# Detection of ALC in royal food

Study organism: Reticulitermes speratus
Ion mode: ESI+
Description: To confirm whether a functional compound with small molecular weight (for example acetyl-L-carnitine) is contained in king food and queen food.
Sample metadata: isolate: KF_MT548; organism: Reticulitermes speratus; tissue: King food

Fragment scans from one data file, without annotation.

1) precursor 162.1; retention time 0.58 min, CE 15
mz,intensity
55.9,13
71.9,17
72.9,17
85.0,22
88.0,18
89.1,15
89.9,11
99.9,100
103.0,37
105.9,77
117.9,48
131.0,13
132.0,29
150.0,13

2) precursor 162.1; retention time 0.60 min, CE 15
mz,intensity
55.9,14
71.9,19
72.9,22
85.0,20
88.0,17
89.1,12
89.9,13
99.9,100
103.0,36
105.9,90
117.9,52
131.0,11
132.0,30
150.0,15

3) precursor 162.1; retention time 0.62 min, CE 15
mz,intensity
55.9,15
71.9,17
72.9,23
73.9,13
85.0,19
88.0,18
89.1,12
90.9,12
99.9,100
103.0,34
105.9,83
117.9,52
132.0,29
150.0,13

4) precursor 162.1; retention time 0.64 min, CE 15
mz,intensity
55.9,16
71.9,17
72.9,20
73.9,15
85.0,21
88.0,21
89.1,14
89.9,13
99.9,100
103.0,35
105.9,88
117.9,52
132.0,32
150.0,16

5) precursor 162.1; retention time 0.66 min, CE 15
mz,intensity
55.9,20
71.9,22
72.9,23
73.9,15
85.0,23
88.0,17
89.9,15
90.9,14
99.9,100
103.0,36
105.9,90
117.9,53
132.0,31
150.0,15

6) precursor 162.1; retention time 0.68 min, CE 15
mz,intensity
55.9,16
71.9,16
72.9,19
73.9,14
85.0,19
88.0,18
89.1,13
99.9,100
103.0,34
105.9,81
117.9,51
131.0,12
132.0,28
150.0,13

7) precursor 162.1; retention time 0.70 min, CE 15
mz,intensity
55.9,16
71.9,17
72.9,20
73.9,15
85.0,22
88.0,15
89.1,13
89.9,14
99.9,100
103.0,33
105.9,89
117.9,53
132.0,32
150.0,14

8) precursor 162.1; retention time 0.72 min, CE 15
mz,intensity
55.9,17
71.9,19
72.9,23
73.9,14
85.0,21
88.0,20
89.1,14
89.9,13
99.9,100
103.0,39
105.9,94
117.9,55
132.0,31
150.0,20

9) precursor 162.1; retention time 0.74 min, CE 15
mz,intensity
55.9,17
71.9,22
72.9,24
73.9,14
85.0,23
88.0,18
89.1,14
90.9,12
99.9,100
103.0,36
105.9,97
117.9,55
132.0,30
150.0,17

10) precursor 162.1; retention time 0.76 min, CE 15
mz,intensity
55.9,14
71.9,18
72.9,21
73.9,12
85.0,21
88.0,15
89.1,13
89.9,12
99.9,100
103.0,35
105.9,83
117.9,50
132.0,28
150.0,15

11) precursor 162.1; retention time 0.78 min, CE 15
mz,intensity
55.9,20
71.9,21
72.9,26
73.9,17
85.0,22
88.0,17
89.1,14
89.9,15
99.9,100
103.0,36
105.9,98
117.9,52
132.0,32
150.0,17

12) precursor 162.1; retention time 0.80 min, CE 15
mz,intensity
55.9,18
71.9,22
72.9,25
73.9,17
85.0,23
88.0,19
89.1,16
89.9,14
99.9,100
103.0,34
105.9,90
117.9,52
132.0,29
150.0,15
